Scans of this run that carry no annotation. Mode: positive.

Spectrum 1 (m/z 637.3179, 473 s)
125.011 / 0.08
133.081 / 0.08
146.084 / 0.08
219.079 / 0.08
219.161 / 0.07
223.129 / 0.09
231.158 / 0.10
239.047 / 0.07
240.051 / 0.08
261.196 / 0.07
282.083 / 0.08
284.291 / 0.07
295.126 / 0.08
305.138 / 0.08
314.682 / 0.08
314.717 / 0.08
331.894 / 0.08
337.012 / 0.10
338.206 / 0.09
346.225 / 0.08
357.788 / 0.07
376.281 / 0.08
386.386 / 0.08
393.083 / 0.10
397.195 / 0.08
402.275 / 0.09
450.300 / 0.07
525.120 / 0.07
525.186 / 0.21
526.183 / 0.14
571.436 / 0.07
575.376 / 0.08
581.243 / 1.00
582.245 / 0.45
583.253 / 0.09
635.291 / 0.08

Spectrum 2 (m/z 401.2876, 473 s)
112.020 / 0.34
130.996 / 0.68
153.049 / 1.00
163.138 / 0.35
171.061 / 0.78
171.131 / 0.33
195.060 / 0.47
199.068 / 0.35
213.069 / 0.34
223.128 / 0.91
225.130 / 0.54
263.235 / 0.35
265.270 / 0.36
268.197 / 0.34
270.902 / 0.34
273.255 / 0.55
291.266 / 0.34
293.259 / 0.48
293.287 / 0.47
301.223 / 0.39
303.223 / 0.38
307.150 / 0.32
320.197 / 0.40
332.206 / 0.44
339.150 / 0.32
340.212 / 0.32
341.311 / 0.42
345.211 / 0.62
347.325 / 0.35
367.319 / 0.39
369.768 / 0.47
376.180 / 0.42
380.243 / 0.32
383.139 / 0.35
389.230 / 0.59
398.265 / 0.32

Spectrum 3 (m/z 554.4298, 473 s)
111.110 / 0.23
120.995 / 0.29
133.061 / 0.23
183.138 / 0.27
187.123 / 0.33
197.082 / 0.35
199.087 / 0.24
223.132 / 0.28
237.156 / 0.28
249.168 / 0.22
255.142 / 0.24
281.235 / 0.25
313.370 / 0.23
321.220 / 0.28
331.214 / 0.40
333.709 / 0.25
334.320 / 0.25
337.201 / 0.23
339.223 / 0.25
341.234 / 0.22
343.196 / 0.23
357.228 / 0.25
376.272 / 0.27
376.697 / 0.24
376.771 / 0.80
377.286 / 1.00
378.282 / 0.26
401.274 / 0.25
413.258 / 0.25
414.282 / 0.32
431.386 / 0.22
493.295 / 0.29
506.354 / 0.23
542.404 / 0.32
551.346 / 0.24
552.438 / 0.25

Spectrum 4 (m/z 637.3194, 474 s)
99.053 / 0.07
155.100 / 0.07
250.164 / 0.06
278.134 / 0.06
279.184 / 0.07
295.112 / 0.07
298.158 / 0.06
322.176 / 0.06
324.212 / 0.07
326.212 / 0.06
337.020 / 0.13
337.199 / 0.10
339.208 / 0.06
356.232 / 0.06
357.145 / 0.09
365.396 / 0.07
369.186 / 0.06
371.269 / 0.06
377.113 / 0.06
378.236 / 0.07
393.083 / 0.18
394.085 / 0.06
398.302 / 0.06
398.656 / 0.06
440.379 / 0.06
469.108 / 0.06
525.178 / 0.28
525.252 / 0.06
526.189 / 0.14
575.414 / 0.06
580.484 / 0.07
581.239 / 1.00
581.401 / 0.07
582.251 / 0.31
583.238 / 0.08
603.481 / 0.06

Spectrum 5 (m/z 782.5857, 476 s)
124.167 / 0.09
146.973 / 0.08
156.182 / 0.07
184.068 / 1.00
217.101 / 0.09
229.124 / 0.09
339.285 / 0.09
360.344 / 0.07
389.312 / 0.07
390.307 / 0.07
395.159 / 0.10
405.286 / 0.14
413.157 / 0.08
421.248 / 0.08
423.349 / 0.10
424.279 / 0.08
441.306 / 0.10
442.234 / 0.09
442.284 / 0.08
446.344 / 0.10
448.351 / 0.08
464.189 / 0.07
464.759 / 0.08
478.829 / 0.08
518.282 / 0.07
586.409 / 0.08
596.881 / 0.09
599.496 / 0.19
600.502 / 0.08
601.524 / 0.09
627.522 / 0.07
692.009 / 0.09
723.495 / 0.10
726.580 / 0.08
767.688 / 0.09
782.575 / 0.20

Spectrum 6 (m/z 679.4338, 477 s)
146.112 / 0.61
184.072 / 0.42
209.036 / 0.35
295.309 / 0.37
313.232 / 0.54
314.258 / 0.47
331.216 / 0.34
338.334 / 0.40
339.214 / 1.00
340.183 / 0.38
340.286 / 0.60
349.698 / 0.48
351.228 / 0.60
355.214 / 0.46
356.201 / 0.35
360.321 / 0.34
368.288 / 0.44
369.204 / 0.35
389.209 / 0.46
392.269 / 0.35
393.081 / 0.38
393.318 / 0.40
395.226 / 0.43
399.239 / 0.40
413.253 / 0.36
455.260 / 0.48
478.318 / 0.45
479.347 / 0.37
490.272 / 0.36
497.354 / 0.50
535.885 / 0.47
551.901 / 0.41
581.248 / 0.78
597.444 / 0.40
620.033 / 0.44
659.299 / 0.66

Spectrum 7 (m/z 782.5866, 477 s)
50.040 / 0.07
70.903 / 0.08
130.078 / 0.08
141.160 / 0.07
146.975 / 0.06
155.005 / 0.07
184.068 / 1.00
185.068 / 0.13
245.154 / 0.06
267.116 / 0.06
297.083 / 0.08
307.306 / 0.08
309.007 / 0.11
335.222 / 0.07
337.272 / 0.07
338.281 / 0.06
339.281 / 0.07
367.292 / 0.07
387.281 / 0.07
399.259 / 0.07
414.261 / 0.09
419.134 / 0.07
423.365 / 0.06
429.251 / 0.07
436.208 / 0.07
448.241 / 0.06
507.347 / 0.06
509.245 / 0.07
527.878 / 0.07
536.258 / 0.07
564.820 / 0.07
711.434 / 0.07
723.487 / 0.18
724.532 / 0.06
740.892 / 0.07
779.757 / 0.07

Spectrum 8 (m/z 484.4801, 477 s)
65.888 / 0.18
102.085 / 0.20
107.081 / 0.27
141.087 / 0.19
158.961 / 0.21
159.077 / 0.18
179.068 / 0.19
185.003 / 0.17
197.076 / 0.22
200.199 / 0.18
201.203 / 0.23
203.059 / 0.18
228.228 / 0.89
229.233 / 0.38
230.118 / 0.17
241.209 / 0.27
255.220 / 0.18
256.260 / 0.18
257.259 / 0.32
259.235 / 0.21
267.998 / 0.17
270.275 / 0.45
276.871 / 0.18
283.259 / 1.00
284.262 / 0.17
311.291 / 0.35
323.323 / 0.17
325.218 / 0.17
335.112 / 0.18
341.230 / 0.18
371.241 / 0.18
381.284 / 0.27
400.783 / 0.20
408.241 / 0.18
426.359 / 0.18
482.375 / 0.21

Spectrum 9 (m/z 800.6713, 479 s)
126.046 / 0.08
133.061 / 0.08
144.066 / 0.11
151.048 / 0.12
161.884 / 0.10
167.092 / 0.08
168.059 / 0.13
168.869 / 0.08
184.068 / 1.00
185.072 / 0.16
190.230 / 0.09
204.083 / 0.08
214.069 / 0.09
249.152 / 0.09
263.177 / 0.08
265.250 / 0.09
274.097 / 0.09
295.183 / 0.09
371.172 / 0.08
377.207 / 0.08
387.281 / 0.09
399.152 / 0.10
399.215 / 0.11
430.291 / 0.09
433.657 / 0.08
442.292 / 0.11
443.270 / 0.10
445.352 / 0.08
515.821 / 0.10
520.516 / 0.08
538.532 / 0.08
555.263 / 0.09
556.280 / 0.11
632.866 / 0.08
637.318 / 0.09
760.709 / 0.11

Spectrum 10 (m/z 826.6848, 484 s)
104.099 / 0.05
139.104 / 0.05
145.008 / 0.06
184.006 / 0.06
184.067 / 1.00
184.133 / 0.06
185.072 / 0.17
185.914 / 0.06
186.070 / 0.11
186.818 / 0.08
190.153 / 0.06
200.133 / 0.05
272.108 / 0.07
279.077 / 0.06
288.295 / 0.06
327.224 / 0.07
335.251 / 0.06
364.020 / 0.05
391.273 / 0.05
398.195 / 0.06
421.235 / 0.06
469.231 / 0.05
482.205 / 0.05
493.176 / 0.06
497.333 / 0.06
497.710 / 0.06
507.214 / 0.07
562.430 / 0.06
641.559 / 0.06
652.978 / 0.05
685.113 / 0.06
756.571 / 0.06
760.045 / 0.05
823.527 / 0.05
823.670 / 0.06
824.689 / 0.05

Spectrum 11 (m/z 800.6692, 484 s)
45.966 / 0.07
124.993 / 0.12
128.062 / 0.08
168.060 / 0.11
176.897 / 0.08
184.068 / 1.00
185.071 / 0.07
186.069 / 0.10
204.090 / 0.09
206.084 / 0.08
264.261 / 0.11
359.238 / 0.07
365.133 / 0.08
366.136 / 0.20
367.136 / 0.07
388.123 / 0.08
395.282 / 0.07
407.209 / 0.08
413.258 / 0.07
441.295 / 0.06
442.288 / 0.07
443.255 / 0.07
461.262 / 0.09
462.365 / 0.07
477.981 / 0.07
520.514 / 0.07
556.252 / 0.07
604.629 / 0.10
606.539 / 0.07
620.346 / 0.08
660.314 / 0.07
671.398 / 0.07
741.435 / 0.07
757.519 / 0.08
797.654 / 0.11
798.556 / 0.09

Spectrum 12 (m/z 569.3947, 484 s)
67.929 / 0.13
173.015 / 0.17
176.988 / 0.20
199.065 / 0.15
203.051 / 0.16
238.128 / 0.14
248.118 / 0.13
266.135 / 0.13
270.152 / 0.21
277.171 / 1.00
279.187 / 0.53
280.190 / 0.13
307.139 / 0.15
311.180 / 0.14
313.169 / 0.26
313.208 / 0.15
314.191 / 0.14
327.156 / 0.91
329.171 / 0.56
330.180 / 0.20
331.209 / 0.19
339.215 / 0.17
373.034 / 0.19
392.739 / 0.17
398.318 / 0.16
417.316 / 0.16
432.804 / 0.13
435.245 / 0.17
445.827 / 0.15
471.768 / 0.15
478.329 / 0.16
478.921 / 0.14
527.349 / 0.34
529.352 / 0.40
546.233 / 0.17
567.365 / 0.15

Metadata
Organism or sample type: Homo sapiens
Instrument: maXis
Extract: ethyl acetate then methanol
Clinical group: cystic fibrosis
Material: sputum
Title: Old Sputum Longitudinal
